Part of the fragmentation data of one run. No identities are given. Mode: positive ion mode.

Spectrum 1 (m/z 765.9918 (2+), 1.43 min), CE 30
DOMINANT: m/z 104.107,459.250,518.323
MAJOR: m/z 519.327
MINOR: m/z 86.097,146.982,313.276,460.254,1013.660
TRACE: m/z 105.111,1014.656

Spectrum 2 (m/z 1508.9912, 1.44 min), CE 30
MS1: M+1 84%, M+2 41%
DOMINANT: m/z 104.107,459.250,518.324
MAJOR: m/z 1013.659
MINOR: m/z 86.097,146.982,313.275
TRACE: m/z 510.357,1508.994

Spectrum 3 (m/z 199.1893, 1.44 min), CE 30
DOMINANT: m/z 199.189
TRACE: m/z 74.097,100.076

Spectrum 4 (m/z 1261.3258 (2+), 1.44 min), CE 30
DOMINANT: m/z 104.107,459.250,518.323
MAJOR: m/z 1013.659
MINOR: m/z 86.097,146.982,313.275,460.253,519.327,1014.660
TRACE: m/z 105.111,510.359,1508.998,1509.994

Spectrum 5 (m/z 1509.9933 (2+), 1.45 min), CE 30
DOMINANT: m/z 104.107,459.250,518.324
MAJOR: m/z 460.253,519.327,1013.658,1014.662
MINOR: m/z 86.097,146.982,1509.993
TRACE: m/z 105.110,313.275,510.358,599.444,1015.658

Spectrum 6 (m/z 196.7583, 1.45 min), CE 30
DOMINANT: m/z 81.070,84.045,84.081,95.086
MAJOR: m/z 70.065,161.133

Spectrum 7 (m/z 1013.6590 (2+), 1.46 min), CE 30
DOMINANT: m/z 104.107,459.250,518.324
MAJOR: m/z 1013.658
MINOR: m/z 86.097,146.982,313.275

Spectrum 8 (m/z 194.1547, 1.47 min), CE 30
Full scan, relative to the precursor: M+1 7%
DOMINANT: m/z 194.155
MINOR: m/z 135.045
TRACE: m/z 98.060

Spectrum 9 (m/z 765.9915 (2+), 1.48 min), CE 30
DOMINANT: m/z 104.107,459.250,518.323
MINOR: m/z 86.097,146.982,460.251,519.325,1013.654
TRACE: m/z 313.275

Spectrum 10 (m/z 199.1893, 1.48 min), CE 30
DOMINANT: m/z 199.189
TRACE: m/z 74.097,196.685

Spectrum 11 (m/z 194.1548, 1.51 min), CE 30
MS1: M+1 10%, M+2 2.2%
DOMINANT: m/z 194.155
MINOR: m/z 135.045
TRACE: m/z 98.060

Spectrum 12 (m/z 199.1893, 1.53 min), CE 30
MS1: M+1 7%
DOMINANT: m/z 199.189
TRACE: m/z 74.097,83.086

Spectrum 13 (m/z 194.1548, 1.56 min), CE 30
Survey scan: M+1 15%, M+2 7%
DOMINANT: m/z 194.155
MINOR: m/z 135.045
TRACE: m/z 98.060

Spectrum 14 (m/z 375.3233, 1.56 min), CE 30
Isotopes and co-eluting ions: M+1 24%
DOMINANT: m/z 79.054,90.977,109.100,277.220

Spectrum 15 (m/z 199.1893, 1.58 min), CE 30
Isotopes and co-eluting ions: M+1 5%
DOMINANT: m/z 199.189
TRACE: m/z 74.097

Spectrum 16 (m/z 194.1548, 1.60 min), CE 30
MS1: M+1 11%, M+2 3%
DOMINANT: m/z 194.155
MINOR: m/z 135.045
TRACE: m/z 98.060

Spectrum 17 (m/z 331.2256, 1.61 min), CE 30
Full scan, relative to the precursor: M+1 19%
DOMINANT: m/z 331.226
TRACE: m/z 82.802

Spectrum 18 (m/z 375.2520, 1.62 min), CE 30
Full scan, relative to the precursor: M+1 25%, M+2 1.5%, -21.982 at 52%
DOMINANT: m/z 375.252
TRACE: m/z 249.110

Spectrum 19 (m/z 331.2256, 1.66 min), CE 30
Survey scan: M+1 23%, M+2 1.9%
DOMINANT: m/z 331.226

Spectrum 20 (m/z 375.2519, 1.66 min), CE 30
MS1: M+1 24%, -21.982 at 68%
DOMINANT: m/z 375.252
TRACE: m/z 249.110

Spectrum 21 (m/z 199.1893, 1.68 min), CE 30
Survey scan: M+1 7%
DOMINANT: m/z 199.189
TRACE: m/z 74.097

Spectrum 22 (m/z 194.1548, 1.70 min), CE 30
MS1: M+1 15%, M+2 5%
DOMINANT: m/z 194.155
MINOR: m/z 135.045
TRACE: m/z 98.060

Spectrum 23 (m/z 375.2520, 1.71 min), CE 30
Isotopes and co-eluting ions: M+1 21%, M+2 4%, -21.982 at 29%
DOMINANT: m/z 375.252

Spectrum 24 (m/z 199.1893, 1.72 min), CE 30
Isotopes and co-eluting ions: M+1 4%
DOMINANT: m/z 199.189
TRACE: m/z 74.097

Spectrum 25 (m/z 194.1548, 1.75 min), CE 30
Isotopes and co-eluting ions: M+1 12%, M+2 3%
DOMINANT: m/z 194.155
MINOR: m/z 135.045
TRACE: m/z 98.060

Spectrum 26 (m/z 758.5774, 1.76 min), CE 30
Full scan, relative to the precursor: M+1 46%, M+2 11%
DOMINANT: m/z 193.351,199.779
MAJOR: m/z 83.560,109.505,147.435

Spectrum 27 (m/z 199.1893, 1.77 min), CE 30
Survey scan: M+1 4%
DOMINANT: m/z 199.189
TRACE: m/z 74.097,83.086

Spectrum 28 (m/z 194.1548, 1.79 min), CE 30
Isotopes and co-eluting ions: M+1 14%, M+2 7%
DOMINANT: m/z 194.155
MINOR: m/z 135.045
TRACE: m/z 98.060

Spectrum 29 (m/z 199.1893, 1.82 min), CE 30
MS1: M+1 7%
DOMINANT: m/z 199.189
TRACE: m/z 74.097,83.086,100.076,196.909

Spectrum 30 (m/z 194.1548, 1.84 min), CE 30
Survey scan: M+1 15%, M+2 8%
DOMINANT: m/z 194.155
MINOR: m/z 135.044
TRACE: m/z 98.060

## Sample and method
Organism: Homo sapiens
MS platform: Thermo Q Exactive Plus Orbitrap
This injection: material: jejunum lumen supernatant; method: CSH, positive mode; time: time point 8; factor: Time point 8
Dataset: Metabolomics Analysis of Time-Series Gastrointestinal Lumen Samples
